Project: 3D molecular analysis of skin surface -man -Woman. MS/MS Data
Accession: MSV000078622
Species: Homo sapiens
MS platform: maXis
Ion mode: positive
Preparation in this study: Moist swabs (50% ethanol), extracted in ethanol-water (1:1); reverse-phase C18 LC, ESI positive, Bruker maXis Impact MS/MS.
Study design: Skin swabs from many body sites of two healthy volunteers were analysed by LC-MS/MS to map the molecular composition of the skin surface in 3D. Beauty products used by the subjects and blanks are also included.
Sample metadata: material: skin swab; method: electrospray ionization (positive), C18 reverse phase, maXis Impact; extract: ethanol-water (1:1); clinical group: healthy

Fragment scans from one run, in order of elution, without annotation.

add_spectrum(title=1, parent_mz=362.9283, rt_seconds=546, mz=[158.9638, 226.9504, 227.9508, 242.1659, 247.0624, 259.9784, 300.1349, 303.1457, 360.3272, 361.2211], y=[100, 75, 27, 30, 28, 29, 36, 26, 21, 28])

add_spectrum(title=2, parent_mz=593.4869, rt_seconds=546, mz=[184.8958, 211.2425, 282.2886, 320.8585, 496.3843, 527.0695, 578.3244, 589.7334, 591.9298, 593.4933], y=[67, 49, 50, 59, 50, 61, 77, 59, 79, 100])

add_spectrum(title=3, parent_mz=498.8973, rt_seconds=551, mz=[111.8865, 158.9582, 226.9510, 294.9411, 360.3292, 362.9169, 364.1855, 433.3769, 497.2320, 497.3554], y=[14, 20, 100, 19, 15, 15, 15, 12, 19, 17])

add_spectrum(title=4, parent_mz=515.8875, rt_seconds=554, mz=[133.0488, 226.9494, 243.9375, 277.1820, 286.7164, 337.1245, 357.1960, 381.3028, 476.4127, 487.9021], y=[43, 100, 51, 43, 57, 73, 56, 52, 48, 62])

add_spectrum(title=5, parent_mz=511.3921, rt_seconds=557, mz=[226.9576, 242.9228, 294.9374, 306.8966, 441.3006, 469.3413, 482.3661, 491.1880, 509.3186, 511.3993], y=[53, 46, 44, 100, 38, 40, 38, 40, 41, 83])

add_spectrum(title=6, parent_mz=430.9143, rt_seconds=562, mz=[158.9879, 161.1130, 226.9147, 226.9516, 227.0137, 294.9385, 362.9262, 428.4385, 429.2576, 429.3824], y=[18, 17, 18, 100, 17, 34, 46, 14, 17, 15])

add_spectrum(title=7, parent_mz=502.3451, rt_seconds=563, mz=[158.9650, 185.8897, 301.1977, 363.9181, 388.8527, 402.7969, 446.8109, 458.2337, 499.8517, 502.3389], y=[31, 33, 39, 59, 39, 33, 30, 36, 46, 100])

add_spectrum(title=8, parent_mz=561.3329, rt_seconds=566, mz=[108.9937, 226.9479, 252.8772, 317.8745, 376.8810, 492.1137, 492.3610, 493.3489, 494.3568, 559.3896], y=[14, 14, 15, 14, 15, 14, 16, 100, 34, 27])

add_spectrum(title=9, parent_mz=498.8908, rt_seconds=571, mz=[121.1552, 158.9666, 226.9500, 227.9510, 228.9495, 358.8231, 430.9066, 454.3539, 457.3412, 495.3296], y=[15, 13, 100, 10, 20, 10, 12, 13, 27, 13])

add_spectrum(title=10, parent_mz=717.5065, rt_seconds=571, mz=[459.9456, 589.1439, 686.9462, 693.1207, 714.0262, 714.4849, 714.7614, 714.8188, 715.5293, 717.5107], y=[25, 25, 31, 29, 28, 51, 26, 24, 43, 100])

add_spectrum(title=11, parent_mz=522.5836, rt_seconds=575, mz=[120.9691, 184.0498, 252.8777, 270.2935, 298.3469, 300.3592, 320.8674, 388.8645, 453.7517, 472.3773], y=[55, 77, 55, 57, 78, 62, 55, 85, 100, 65])

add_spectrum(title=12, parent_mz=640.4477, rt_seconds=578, mz=[137.0084, 228.9557, 326.7976, 430.9194, 636.9415, 637.5366, 638.1627, 638.4525, 638.4895, 640.4461], y=[33, 35, 39, 41, 34, 35, 35, 46, 47, 100])
